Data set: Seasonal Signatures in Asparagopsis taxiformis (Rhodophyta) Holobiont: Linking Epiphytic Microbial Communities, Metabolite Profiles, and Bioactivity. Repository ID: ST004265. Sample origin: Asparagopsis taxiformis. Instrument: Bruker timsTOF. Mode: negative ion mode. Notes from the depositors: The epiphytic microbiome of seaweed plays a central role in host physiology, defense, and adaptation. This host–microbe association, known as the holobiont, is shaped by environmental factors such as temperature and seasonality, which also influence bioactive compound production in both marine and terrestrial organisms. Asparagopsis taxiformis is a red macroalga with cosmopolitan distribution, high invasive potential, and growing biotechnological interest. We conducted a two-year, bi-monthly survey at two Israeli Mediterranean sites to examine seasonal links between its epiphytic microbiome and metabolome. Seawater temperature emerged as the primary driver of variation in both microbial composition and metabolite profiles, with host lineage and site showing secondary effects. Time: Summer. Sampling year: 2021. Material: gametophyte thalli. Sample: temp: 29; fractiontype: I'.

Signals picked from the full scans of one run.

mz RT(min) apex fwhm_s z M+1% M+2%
470.8338 12.40 1.3e3 7 - - -
404.8551 12.40 1.1e3 10 - - -
472.8187 12.42 1.4e3 22 - - -
364.8696 12.42 1.2e3 9 - - -
405.8444 12.42 1.1e3 11 - - -
452.8166 12.43 1.5e3 15 - - -
426.8405 12.43 1.5e3 12 - - -
304.9010 12.45 2.6e3 33 - - -
180.9261 12.47 1.3e3 8 - - -
406.8487 12.50 1.9e3 24 - - -
340.8774 12.55 1.6e3 28 - - -
386.8462 12.55 1.6e3 20 - - -
300.8849 12.57 2.4e3 72 - - -
402.8303 12.57 1.1e3 5 - - -
198.9367 12.59 2.3e3 52 - - -
424.8160 12.59 1.4e3 27 - - -
388.8390 12.60 1.8e3 29 - - -
442.8085 12.67 1.5e3 12 - - -
300.8674 12.69 1.7e3 46 - - -
158.9440 12.71 2.5e3 88 - - -
462.7995 12.71 1.1e3 10 - - -
460.8130 12.76 1.8e3 36 - - -
115.0038 12.76 1.1e3 11 - - -
220.9001 12.78 2.4e3 66 - - -
384.8223 12.78 1.7e3 30 - - -
540.7798 12.78 1.1e3 10 - - -
420.8253 12.81 2.0e3 60 - - -
172.9580 12.84 1.7e3 55 - - -
522.7736 12.84 1.2e3 23 - - -
340.8591 12.86 1.9e3 53 - - -
442.8069 12.88 1.3e3 26 - - -
369.8351 12.91 1.5e3 25 - - -
362.8403 12.93 1.8e3 50 - - -
318.8770 12.95 2.3e3 46 - - -
398.8425 12.95 1.7e3 41 - - -
133.0143 12.96 2.5e3 53 - - -
198.9184 12.96 2.3e3 58 - - -
158.9255 12.96 2.2e3 33 - - -
216.9289 12.96 1.8e3 43 - - -
194.9464 12.98 2.1e3 29 - - -
